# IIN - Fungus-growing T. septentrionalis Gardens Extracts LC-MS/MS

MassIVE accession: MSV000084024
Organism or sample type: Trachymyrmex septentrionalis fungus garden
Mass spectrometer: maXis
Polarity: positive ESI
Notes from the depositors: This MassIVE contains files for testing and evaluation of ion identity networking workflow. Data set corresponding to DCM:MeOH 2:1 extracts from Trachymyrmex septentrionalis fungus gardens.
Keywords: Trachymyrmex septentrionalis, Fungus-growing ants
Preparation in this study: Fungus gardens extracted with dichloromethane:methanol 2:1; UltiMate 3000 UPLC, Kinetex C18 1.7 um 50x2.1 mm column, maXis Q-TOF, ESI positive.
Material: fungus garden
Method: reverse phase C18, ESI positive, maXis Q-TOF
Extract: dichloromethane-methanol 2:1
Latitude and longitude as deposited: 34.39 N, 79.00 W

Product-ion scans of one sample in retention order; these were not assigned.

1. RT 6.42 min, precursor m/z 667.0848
[309.9416,32];[422.1888,36];[504.9497,32];[540.0045,103];[621.9308,42];[622.0253,999];[623.0271,177]

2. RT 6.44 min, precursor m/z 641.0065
[138.9072,268];[227.1990,262];[255.2326,231];[260.2232,299];[277.0735,344];[277.1490,274];[286.9204,225];[299.0474,231];[301.1565,253];[320.1820,295];[330.9867,235];[420.9939,235];[431.1718,216];[438.6606,250];[523.0344,238];[582.0402,271];[602.0354,999];[619.9274,247]

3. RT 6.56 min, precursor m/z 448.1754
[162.0730,39];[179.0171,44];[203.0816,75];[212.8943,42];[221.0986,48];[234.0350,52];[312.0933,39];[339.1478,54];[342.1214,35];[355.8209,37];[401.1615,38];[403.0391,43];[404.1353,69];[404.1841,999];[404.2561,47];[405.1787,134];[438.2004,46];[448.1760,156]

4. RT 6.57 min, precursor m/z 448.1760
[147.0772,112];[157.0079,101];[157.0768,65];[173.1313,93];[179.0066,142];[180.0722,147];[232.0353,111];[239.1488,68];[288.8875,68];[317.0487,131];[334.2013,87];[341.1166,79];[359.1514,89];[404.1872,999];[405.1820,324];[406.1902,108];[438.0594,71];[448.1785,331]

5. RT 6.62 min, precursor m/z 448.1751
[155.0145,29];[157.0975,30];[164.0524,29];[173.1280,60];[174.1385,31];[175.1039,46];[218.1272,79];[232.0377,70];[262.1298,46];[350.1904,29];[384.1067,66];[385.1154,35];[385.2159,32];[404.1252,42];[404.1862,596];[405.1873,130];[406.1937,42];[448.1782,999]

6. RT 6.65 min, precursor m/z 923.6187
[323.1980,999];[324.2014,221];[341.2090,625];[342.2123,138]

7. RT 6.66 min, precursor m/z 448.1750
[150.0317,63];[157.0121,62];[159.1326,103];[162.0935,66];[173.1317,565];[178.9975,112];[191.1474,145];[199.1284,98];[227.1167,124];[229.1868,70];[232.0499,126];[269.1651,236];[300.0529,73];[318.1468,61];[404.1779,540];[405.1844,104];[406.1921,97];[448.1779,999]

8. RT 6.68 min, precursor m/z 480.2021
[109.0637,170];[155.0148,555];[156.0172,283];[157.0085,146];[162.0157,149];[179.0083,169];[210.0605,334];[224.0907,144];[228.0725,234];[238.9796,139];[382.2054,560];[394.2041,153];[403.8066,155];[404.1193,144];[404.1877,999];[405.1871,234];[414.1724,179];[423.0750,139]

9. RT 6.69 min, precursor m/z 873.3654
[404.1934,215];[405.1825,40];[448.1741,999];[449.1822,263];[450.1753,63]

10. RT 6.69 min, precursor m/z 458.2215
[101.0575,212];[119.0606,147];[139.0734,154];[154.9929,126];[155.0130,512];[184.0442,197];[211.0571,129];[228.0646,371];[339.1478,246];[340.1607,137];[357.1691,221];[375.1849,214];[382.2101,167];[393.1914,999];[394.1932,174];[455.2758,231];[455.3612,156];[456.2864,283]

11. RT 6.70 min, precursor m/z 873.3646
[404.1876,125];[448.1113,36];[448.1759,999];[449.1838,289];[450.1783,83]

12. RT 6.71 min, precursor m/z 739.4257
[138.0566,45];[173.1259,37];[174.1390,32];[246.0811,29];[307.2699,37];[321.1198,31];[339.1798,42];[347.1843,29];[372.1453,30];[379.2231,41];[397.1719,32];[398.1888,30];[417.2057,36];[448.1727,122];[534.0302,29];[595.6786,28];[676.9704,29];[739.4195,999]
